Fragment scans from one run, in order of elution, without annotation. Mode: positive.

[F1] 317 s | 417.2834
idx	m/z (Th)	RA
1	131.0810	72
2	169.1436	80
3	207.0640	105
4	213.1399	105
5	223.0846	118
6	241.1610	46
7	245.1229	76
8	263.1407	127
9	297.0961	97
10	305.0264	93
11	335.1116	89
12	337.1593	80
13	341.1507	127
14	356.1448	72
15	399.2168	68
16	409.1574	105
17	415.2688	80
18	417.2804	1000

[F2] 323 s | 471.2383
idx	m/z (Th)	RA
1	131.0839	145
2	145.0667	157
3	161.0574	180
4	187.1059	133
5	207.0852	141
6	210.0995	125
7	211.1101	306
8	227.1380	208
9	237.1302	227
10	250.0239	129
11	255.1356	282
12	261.1311	177
13	273.1267	173
14	278.2065	137
15	291.1709	184
16	303.1689	165
17	305.1875	220
18	315.1328	141
19	323.2097	153
20	333.1487	192
21	333.1858	274
22	337.0635	192
23	347.2045	184
24	348.2049	153
25	351.1901	133
26	365.2328	165
27	366.1812	129
28	375.1905	349
29	393.2049	624
30	395.1867	129
31	413.1948	380
32	423.3065	141
33	426.8286	137
34	453.2212	314
35	455.2010	224
36	471.2394	1000

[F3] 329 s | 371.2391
idx	m/z (Th)	RA
1	184.9125	29
2	192.8354	41
3	225.1436	77
4	226.1188	59
5	298.8769	43
6	369.2053	45
7	369.2329	71
8	371.2426	1000

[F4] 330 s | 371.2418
idx	m/z (Th)	RA
1	99.9798	17
2	111.0415	22
3	147.0441	17
4	159.1352	22
5	173.0977	22
6	190.9914	27
7	205.8322	30
8	216.9894	25
9	229.0355	53
10	257.1320	33
11	257.1715	22
12	267.8787	31
13	277.1560	20
14	278.8948	33
15	302.1231	15
16	307.2198	22
17	311.1995	24
18	320.9537	30
19	321.0465	36
20	323.0892	17
21	323.1369	20
22	325.9853	29
23	327.1099	20
24	329.9567	17
25	332.0166	20
26	336.1122	17
27	337.0974	23
28	351.1705	22
29	353.9135	29
30	366.9440	25
31	368.6827	20
32	369.2263	63
33	371.2391	1000

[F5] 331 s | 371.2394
idx	m/z (Th)	RA
1	93.0754	168
2	151.9375	59
3	211.0164	80
4	270.9749	143
5	312.1916	71
6	369.1756	67
7	369.2055	164
8	371.2376	1000

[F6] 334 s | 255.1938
idx	m/z (Th)	RA
1	99.0938	65
2	111.1160	47
3	147.1139	47
4	152.0757	42
5	160.0837	68
6	167.0720	88
7	173.9888	52
8	175.0670	57
9	183.0786	36
10	186.9813	42
11	190.9728	62
12	197.0586	60
13	197.1126	68
14	203.0910	55
15	214.9579	62
16	227.0036	55
17	228.1284	57
18	231.0267	62
19	232.1107	70
20	237.1541	68
21	243.0806	52
22	243.1465	99
23	247.1653	39
24	253.1296	44
25	255.1932	1000

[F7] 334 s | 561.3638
idx	m/z (Th)	RA
1	199.0653	63
2	334.1056	135
3	340.1227	72
4	341.0714	66
5	368.0399	42
6	398.0342	96
7	402.8354	66
8	439.2597	78
9	467.9670	99
10	490.3740	60
11	543.7109	75
12	559.3571	42
13	561.3655	1000

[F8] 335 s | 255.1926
idx	m/z (Th)	RA
1	84.9529	53
2	115.0202	63
3	115.0353	98
4	117.0916	63
5	136.9338	116
6	141.0231	90
7	146.0021	71
8	147.0782	66
9	158.0048	55
10	165.1118	71
11	171.0348	55
12	174.9848	66
13	175.0207	58
14	175.0994	87
15	176.9767	58
16	178.0097	66
17	188.0684	87
18	190.9616	63
19	195.0150	71
20	195.0993	98
21	203.1404	63
22	212.0615	61
23	212.9192	82
24	214.9463	100
25	218.1582	98
26	224.0820	69
27	227.0485	84
28	227.9317	53
29	235.0678	74
30	240.9386	100
31	252.9072	55
32	253.1642	87
33	255.1915	1000

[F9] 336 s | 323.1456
idx	m/z (Th)	RA
1	149.0575	71
2	149.0760	96
3	169.0271	46
4	174.9653	64
5	175.1478	75
6	176.0052	64
7	178.0335	78
8	192.9455	57
9	196.1022	85
10	215.1298	78
11	226.9432	85
12	235.2079	75
13	237.9803	93
14	247.1196	114
15	247.2957	93
16	259.8878	64
17	261.0952	89
18	266.9472	75
19	287.1087	114
20	295.0466	71
21	299.1463	64
22	302.1584	68
23	315.0391	64
24	317.0524	75
25	317.2061	103
26	320.0966	135
27	321.2105	89
28	323.1418	1000

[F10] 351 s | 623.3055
idx	m/z (Th)	RA
1	117.0680	29
2	147.0437	23
3	223.0632	32
4	247.9297	31
5	285.1702	26
6	297.0880	22
7	323.1453	553
8	324.1362	22
9	325.2322	25
10	329.0718	22
11	368.2106	25
12	369.0784	28
13	419.0875	22
14	439.9610	22
15	447.3099	28
16	463.1723	23
17	478.8656	26
18	563.4202	27
19	617.6996	33
20	620.9353	27
21	621.3489	49
22	621.4195	1000

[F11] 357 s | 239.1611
idx	m/z (Th)	RA
1	93.0198	118
2	99.9872	89
3	105.0662	132
4	111.1173	171
5	121.0628	322
6	139.0754	82
7	149.0573	479
8	155.9713	93
9	162.0080	79
10	163.0629	114
11	166.0567	107
12	167.1115	186
13	168.1115	100
14	176.0224	96
15	179.0615	114
16	183.0529	161
17	188.0713	218
18	195.0191	86
19	195.0478	86
20	195.1021	404
21	203.0261	93
22	204.0546	93
23	209.0270	93
24	211.0316	211
25	213.1404	79
26	221.0808	82
27	222.0076	118
28	222.1059	75
29	227.0900	100
30	227.1530	79
31	231.0299	118
32	231.9338	93
33	237.1027	96
34	239.1610	1000

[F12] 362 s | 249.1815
idx	m/z (Th)	RA
1	83.0521	111
2	99.0129	123
3	135.0708	99
4	150.9827	67
5	157.0183	87
6	165.0871	130
7	177.0515	95
8	178.9988	83
9	179.0984	99
10	181.0829	83
11	183.0698	126
12	184.0059	83
13	192.9880	91
14	195.1077	221
15	203.1476	91
16	204.9678	79
17	215.1506	83
18	217.0491	123
19	225.0189	63
20	225.0450	63
21	226.1029	154
22	231.1755	126
23	232.2017	63
24	236.8661	71
25	237.0527	87
26	241.0358	103
27	249.1812	1000

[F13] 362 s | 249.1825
idx	m/z (Th)	RA
1	117.0901	45
2	128.9313	72
3	133.0994	69
4	134.0976	62
5	139.8867	59
6	144.0619	107
7	158.1135	65
8	163.1143	86
9	165.0862	69
10	165.1176	100
11	167.0998	48
12	168.9778	69
13	180.0729	90
14	181.1254	76
15	183.9953	79
16	186.0152	79
17	187.0063	76
18	187.9648	65
19	188.9180	55
20	197.0188	100
21	208.0118	59
22	212.9898	76
23	226.0639	107
24	229.1416	100
25	235.1019	38
26	247.0199	121
27	247.0747	121
28	249.1828	1000

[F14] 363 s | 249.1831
idx	m/z (Th)	RA
1	99.0786	104
2	115.9626	113
3	123.0784	104
4	125.0544	135
5	131.0488	122
6	154.1348	126
7	159.0116	126
8	182.9674	113
9	192.0731	126
10	193.1402	83
11	195.1434	156
12	203.0313	200
13	207.0287	78
14	208.0950	122
15	209.0329	83
16	209.0634	122
17	209.1195	135
18	216.0446	152
19	217.0210	165
20	219.0951	122
21	219.1747	100
22	225.0411	104
23	226.9454	100
24	228.9811	122
25	232.0973	135
26	249.1804	1000

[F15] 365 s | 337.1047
idx	m/z (Th)	RA
1	85.0655	118
2	119.0861	103
3	173.9551	108
4	193.0027	89
5	218.9929	133
6	224.0407	113
7	225.1850	108
8	233.1470	69
9	238.0831	94
10	247.2057	143
11	270.9569	138
12	275.0022	103
13	278.7063	123
14	281.1367	133
15	281.9241	123
16	284.0474	99
17	289.2089	79
18	296.0993	138
19	305.8606	89
20	306.2142	84
21	311.2646	84
22	312.0212	64
23	318.2066	148
24	326.9662	108
25	332.1852	128
26	335.1450	158
27	335.1888	59
28	335.2319	123
29	335.2583	118
30	337.1082	1000

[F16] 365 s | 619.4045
idx	m/z (Th)	RA
1	147.0412	61
2	211.0893	37
3	237.9660	72
4	260.1566	77
5	263.1844	43
6	279.0523	59
7	283.0071	120
8	287.0297	51
9	297.1186	53
10	309.1132	59
11	323.1505	64
12	327.0143	43
13	335.2477	45
14	337.1164	45
15	347.9824	64
16	355.7800	43
17	385.9760	83
18	410.8484	85
19	419.1804	45
20	425.9850	51
21	432.1608	67
22	444.3373	88
23	459.2323	45
24	477.9935	48
25	542.7227	80
26	545.3633	43
27	545.9555	75
28	547.0889	61
29	573.1431	59
30	590.0533	40
31	607.7510	75
32	612.4472	61
33	616.2806	59
34	617.2728	219
35	617.3898	147
36	619.4031	1000

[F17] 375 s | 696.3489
idx	m/z (Th)	RA
1	85.0279	52
2	95.0873	47
3	97.0268	76
4	109.1004	96
5	135.1147	81
6	149.0115	55
7	149.1379	44
8	156.0347	361
9	161.1268	44
10	163.0622	84
11	185.0427	55
12	219.0161	89
13	228.0537	154
14	229.0667	99
15	237.0620	174
16	243.2139	112
17	261.2230	286
18	262.2260	87
19	277.1375	623
20	279.2332	76
21	293.0526	79
22	321.0521	88
23	325.1215	49
24	335.2579	75
25	347.0884	48
26	353.2713	567
27	354.2691	148
28	358.1639	1000
29	358.6682	411
30	359.1667	116
31	359.6771	53
32	365.1005	94
33	537.3019	390
34	538.3015	149
35	659.3527	45
36	696.3511	568

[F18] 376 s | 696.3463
idx	m/z (Th)	RA
1	81.0673	98
2	127.0394	118
3	135.1179	102
4	137.1216	95
5	142.0768	95
6	145.0962	92
7	152.0242	125
8	158.9993	190
9	159.1144	102
10	163.0572	111
11	165.0416	102
12	173.1177	144
13	177.1299	102
14	200.0415	131
15	203.0483	161
16	243.2074	190
17	261.2225	328
18	262.2238	138
19	279.2290	141
20	299.0507	89
21	304.0992	89
22	335.2574	321
23	353.2653	1000
24	354.2671	361
25	355.2761	167
26	357.1821	105
27	358.1656	666
28	358.6724	190
29	437.1930	92
30	498.3214	92
31	520.2092	95
32	537.3004	944
33	537.3389	148
34	538.2944	131
35	681.1816	92
36	696.3513	774

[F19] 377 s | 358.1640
idx	m/z (Th)	RA
1	98.9752	77
2	124.9893	115
3	127.0314	88
4	130.9986	111
5	131.0844	69
6	147.0445	123
7	149.0111	96
8	156.0350	146
9	167.0143	42
10	192.0176	92
11	201.0048	92
12	204.0228	54
13	205.0857	84
14	207.0308	57
15	227.0193	54
16	228.0558	126
17	237.0694	115
18	243.0271	88
19	256.9072	65
20	277.1319	103
21	304.9590	54
22	311.0593	211
23	312.0644	77
24	321.0514	65
25	347.1315	96
26	358.1620	1000

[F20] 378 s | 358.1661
idx	m/z (Th)	RA
1	123.0785	861
2	132.9758	442
3	147.0421	465
4	149.0163	419
5	196.1124	814
6	205.9751	698
7	208.9906	489
8	209.0443	419
9	219.0166	1000
10	237.0596	768
11	247.1198	605
12	247.1651	326
13	248.9562	535
14	265.9221	745
15	267.0901	954
16	277.1369	512
17	301.0454	465
18	301.1709	814
19	315.0752	582
20	318.1935	279
21	319.1386	303
22	321.1392	303
23	323.1443	465
24	348.2736	861
25	352.2509	419
26	354.1260	675

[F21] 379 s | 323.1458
idx	m/z (Th)	RA
1	90.9816	92
2	125.0942	88
3	200.8063	62
4	254.0188	315
5	255.0067	96
6	273.8819	85
7	282.9293	96
8	299.9763	46
9	321.2446	88
10	323.1468	1000

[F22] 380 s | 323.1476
idx	m/z (Th)	RA
1	115.0383	51
2	149.0071	63
3	155.0611	56
4	169.0795	66
5	208.0629	73
6	238.9969	73
7	239.0227	53
8	253.7319	81
9	254.0146	238
10	280.0144	137
11	323.1461	1000

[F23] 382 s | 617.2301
idx	m/z (Th)	RA
1	173.0219	85
2	182.9831	57
3	206.9605	62
4	217.0401	98
5	219.0170	57
6	248.9790	44
7	264.9670	132
8	265.9697	98
9	265.9979	47
10	270.9796	49
11	282.9765	93
12	284.9881	83
13	288.0570	80
14	293.0420	44
15	300.9914	202
16	315.1226	83
17	317.1085	62
18	317.1963	142
19	329.0634	70
20	335.1827	163
21	345.0239	52
22	349.1189	67
23	353.2052	80
24	357.0166	119
25	374.9846	54
26	375.0264	222
27	376.0723	52
28	390.1438	57
29	391.2089	96
30	436.0129	47
31	441.1467	59
32	469.2322	67
33	541.2162	49
34	557.2024	137
35	557.2726	65
36	617.2303	1000

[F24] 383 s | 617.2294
idx	m/z (Th)	RA
1	177.0100	76
2	191.0192	87
3	192.9431	65
4	218.8658	58
5	224.9810	69
6	240.9672	105
7	246.9955	83
8	258.9795	105
9	263.1116	69
10	264.9727	87
11	282.9830	213
12	300.9928	249
13	310.9912	72
14	317.1741	97
15	318.1759	94
16	323.1437	61
17	331.1272	61
18	335.1887	209
19	340.1949	65
20	361.0507	79
21	368.0490	83
22	375.0253	137
23	391.2167	162
24	410.8932	58
25	448.1958	58
26	489.1873	87
27	490.1783	58
28	505.1389	97
29	521.2915	94
30	537.2371	69
31	562.1810	72
32	575.2750	90
33	599.2094	72
34	613.3832	79
35	614.3996	69
36	617.2296	1000

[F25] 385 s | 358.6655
idx	m/z (Th)	RA
1	97.0275	183
2	109.1045	171
3	121.0093	133
4	123.0795	133
5	123.1182	108
6	131.0023	700
7	145.1001	163
8	147.0327	300
9	149.0119	421
10	156.0330	150
11	160.9887	117
12	165.0216	117
13	168.0986	142
14	173.0183	129
15	174.0197	125
16	189.0039	113
17	191.0299	175
18	201.0086	138
19	203.0198	108
20	213.1254	108
21	221.0317	150
22	229.0401	133
23	231.0177	113
24	233.0338	329
25	235.0375	121
26	247.1474	108
27	255.0410	121
28	276.0500	133
29	277.1378	233
30	279.1284	138
31	293.0531	225
32	311.0643	821
33	317.1809	304
34	335.1946	179
35	336.2584	138
36	358.6667	1000

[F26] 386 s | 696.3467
idx	m/z (Th)	RA
1	81.0680	115
2	95.0816	96
3	99.0396	96
4	99.0795	104
5	121.1094	146
6	133.0960	165
7	149.0951	108
8	168.1101	92
9	175.1540	96
10	177.0083	119
11	187.1450	181
12	196.1114	104
13	205.1192	108
14	214.1912	108
15	219.0494	123
16	228.0542	123
17	243.2087	112
18	261.2211	1000
19	277.1372	346
20	287.2190	127
21	311.0651	127
22	313.1494	115
23	329.0893	119
24	335.2054	188
25	339.0557	104
26	347.0912	261
27	353.2668	681
28	354.2665	223
29	358.1646	358
30	365.0980	96
31	473.0793	92
32	537.3063	627
33	538.3070	485
34	553.2670	123
35	626.6304	96
36	696.3494	673

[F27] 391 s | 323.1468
idx	m/z (Th)	RA
1	98.9869	105
2	109.0991	97
3	179.1038	46
4	194.9818	89
5	196.9231	101
6	234.2020	114
7	235.0856	152
8	261.9743	84
9	262.9417	55
10	275.1190	97
11	279.1564	97
12	323.1468	1000

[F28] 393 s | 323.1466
idx	m/z (Th)	RA
1	171.1719	80
2	186.9893	105
3	209.0676	71
4	224.9311	134
5	232.9316	97
6	294.9059	76
7	305.2353	55
8	323.1466	1000

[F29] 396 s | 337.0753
idx	m/z (Th)	RA
1	152.9998	50
2	186.0256	61
3	186.0447	57
4	189.0721	83
5	207.0340	35
6	210.1567	44
7	211.0016	46
8	225.0463	44
9	226.0443	33
10	235.1656	35
11	258.8663	31
12	272.9232	50
13	279.9500	42
14	298.8792	39
15	299.0504	72
16	300.9486	37
17	304.0579	57
18	320.1057	46
19	337.0774	1000

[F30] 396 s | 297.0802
idx	m/z (Th)	RA
1	91.0592	132
2	99.1166	179
3	123.0793	137
4	127.1061	126
5	205.0143	174
6	208.0217	100
7	209.0046	95
8	210.0114	79
9	214.0098	168
10	218.9372	84
11	225.0435	342
12	226.0403	263
13	227.0224	347
14	228.0377	211
15	229.0016	116
16	249.0016	211
17	249.9778	84
18	253.9414	137
19	254.9988	74
20	265.0182	174
21	266.0048	105
22	267.0025	752
23	267.0873	100
24	267.9937	89
25	269.7371	58
26	281.0590	274
27	282.0529	121
28	282.0814	63
29	283.0278	1000
30	284.0248	295
31	286.0192	168
32	295.2118	111
33	297.0811	400

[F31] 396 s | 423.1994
idx	m/z (Th)	RA
1	123.0367	76
2	132.0182	111
3	247.1721	136
4	267.1470	141
5	269.0643	177
6	287.0435	76
7	287.1589	131
8	319.0089	66
9	322.0815	56
10	353.2299	141
11	356.9988	111
12	361.0002	96
13	412.0153	61
14	417.0095	66
15	423.2014	1000

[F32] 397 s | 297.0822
idx	m/z (Th)	RA
1	75.0249	30
2	75.0435	42
3	91.0483	30
4	148.0820	31
5	176.9912	34
6	191.0038	104
7	192.9707	29
8	194.9796	37
9	195.0020	40
10	207.0305	55
11	207.0551	31
12	208.0301	30
13	210.0206	41
14	222.0200	30
15	223.0223	30
16	225.0124	44
17	225.0415	475
18	226.0460	85
19	227.0155	129
20	228.0403	37
21	230.9957	42
22	248.9903	93
23	265.0233	127
24	266.0200	33
25	266.9979	830
26	267.9991	151
27	268.9955	89
28	269.9968	63
29	281.0525	644
30	282.0503	137
31	283.0294	1000
32	284.0298	192
33	285.0298	89
34	288.1873	52
35	289.1507	38
36	297.0845	170

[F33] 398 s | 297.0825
idx	m/z (Th)	RA
1	84.9558	76
2	189.0221	43
3	191.0066	67
4	194.9642	51
5	194.9985	40
6	207.0285	57
7	209.0082	86
8	211.0074	84
9	213.9893	46
10	223.0061	67
11	224.9885	73
12	225.0440	555
13	227.0316	89
14	229.0116	49
15	231.0078	59
16	234.9693	51
17	248.9859	84
18	249.0101	65
19	265.0184	493
20	266.9971	345
21	268.0021	261
22	268.9973	86
23	272.0856	62
24	277.2270	35
25	281.0506	663
26	282.0639	132
27	282.2524	62
28	283.0301	1000
29	284.0383	275
30	285.0482	113
31	287.0062	76
32	295.1612	43
33	295.1873	40
34	297.0804	299

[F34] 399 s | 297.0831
idx	m/z (Th)	RA
1	97.0624	182
2	140.0012	217
3	172.0300	266
4	186.0271	133
5	187.1556	259
6	191.0036	189
7	193.1187	168
8	196.9608	161
9	209.1141	126
10	215.0572	119
11	225.0535	182
12	227.0391	126
13	248.0068	119
14	265.0171	224
15	265.1331	112
16	266.9934	182
17	268.9932	168
18	279.2485	196
19	280.1649	147
20	281.0494	91
21	283.0268	1000
22	284.0323	161
23	285.0097	364
24	295.1566	126
25	297.0788	175

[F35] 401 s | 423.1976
idx	m/z (Th)	RA
1	80.9479	77
2	99.0803	37
3	133.1033	84
4	182.9966	50
5	193.1236	66
6	199.0422	113
7	223.0915	74
8	226.9531	66
9	241.0234	58
10	271.1233	55
11	283.8994	98
12	285.1027	71
13	285.1685	40
14	312.1338	61
15	335.1547	37
16	336.9840	66
17	347.2550	42
18	347.9696	53
19	356.8965	71
20	359.1738	66
21	373.3300	71
22	381.1468	61
23	399.1211	50
24	401.9638	84
25	421.2596	53
26	423.2002	1000

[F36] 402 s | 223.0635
idx	m/z (Th)	RA
1	83.0853	275
2	114.9450	107
3	123.0401	183
4	135.0551	267
5	137.9608	183
6	141.9554	176
7	148.9004	99
8	151.0698	198
9	156.9807	237
10	158.9191	229
11	164.1201	137
12	167.0213	183
13	191.0119	130
14	195.0011	160
15	196.0233	176
16	196.0394	137
17	197.0376	260
18	205.7763	221
19	209.0073	115
20	215.0248	130
21	220.9177	160
22	221.1431	328
23	223.0651	1000

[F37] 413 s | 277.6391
idx	m/z (Th)	RA
1	95.0835	227
2	97.1007	125
3	98.9692	82
4	99.0194	106
5	101.0089	114
6	119.0188	255
7	121.1024	90
8	128.0178	125
9	131.0005	82
10	132.0280	129
11	138.0203	71
12	144.9795	63
13	147.0330	188
14	149.0106	173
15	151.0128	86
16	156.0347	1000
17	167.0191	267
18	168.9472	82
19	170.0812	133
20	170.9914	86
21	177.0099	114
22	177.1262	71
23	191.0217	98
24	192.9854	94
25	196.1006	149
26	203.0179	94
27	204.0216	71
28	206.0205	55
29	209.0195	98
30	219.0160	71
31	223.1650	98
32	227.0268	94
33	253.0120	90

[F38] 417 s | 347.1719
idx	m/z (Th)	RA
1	109.1023	100
2	111.0461	73
3	116.9883	73
4	139.1059	139
5	149.0281	77
6	156.0379	162
7	159.0003	108
8	167.1030	81
9	174.1135	116
10	177.1267	93
11	177.9945	139
12	182.0321	96
13	184.1384	174
14	191.0374	77
15	205.0079	104
16	217.1312	104
17	237.0582	131
18	253.2164	89
19	259.1058	162
20	267.0017	73
21	267.1513	108
22	287.1628	93
23	300.8936	77
24	301.1245	85
25	303.1576	108
26	304.2200	162
27	307.0344	108
28	308.9390	220
29	309.0818	81
30	319.3909	116
31	327.1969	120
32	329.1674	104
33	338.1662	127
34	344.8183	104
35	345.1682	93
36	347.1717	1000

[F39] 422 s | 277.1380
idx	m/z (Th)	RA
1	79.0514	104
2	93.0688	186
3	95.0846	79
4	97.0272	100
5	98.9743	72
6	105.0441	90
7	105.0686	104
8	107.0830	104
9	112.9905	65
10	115.0232	129
11	116.0567	100
12	116.9945	65
13	119.0166	97
14	119.0718	154
15	121.1028	122
16	130.9995	158
17	143.0031	122
18	149.0093	269
19	153.0063	72
20	156.0392	358
21	158.9941	75
22	167.0219	65
23	177.0023	68
24	189.1650	68
25	196.1119	125
26	209.0380	100
27	221.0319	65
28	233.0126	75
29	240.1191	118
30	268.1323	108
31	277.1367	1000

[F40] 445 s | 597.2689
idx	m/z (Th)	RA
1	177.0498	123
2	179.0068	115
3	190.9618	103
4	226.1241	87
5	253.1298	103
6	260.1445	107
7	269.1004	91
8	270.8251	103
9	276.0290	99
10	325.1158	167
11	344.0948	99
12	345.1621	95
13	409.2018	87
14	454.2524	119
15	476.1762	91
16	485.2307	91
17	490.3637	111
18	497.0634	87
19	523.2150	139
20	529.1849	115
21	533.2686	103
22	538.1677	91
23	539.3809	115
24	546.1081	91
25	550.7144	187
26	554.2863	163
27	554.4760	131
28	567.2072	111
29	569.1627	91
30	569.2402	151
31	569.2796	468
32	569.6160	99
33	570.2894	262
34	575.0585	99
35	581.2675	115
36	597.2692	1000

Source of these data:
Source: Citrus medica
MS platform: maXis 4G
This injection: material: leaf; extract: ethanol; strain: Citron
Dataset: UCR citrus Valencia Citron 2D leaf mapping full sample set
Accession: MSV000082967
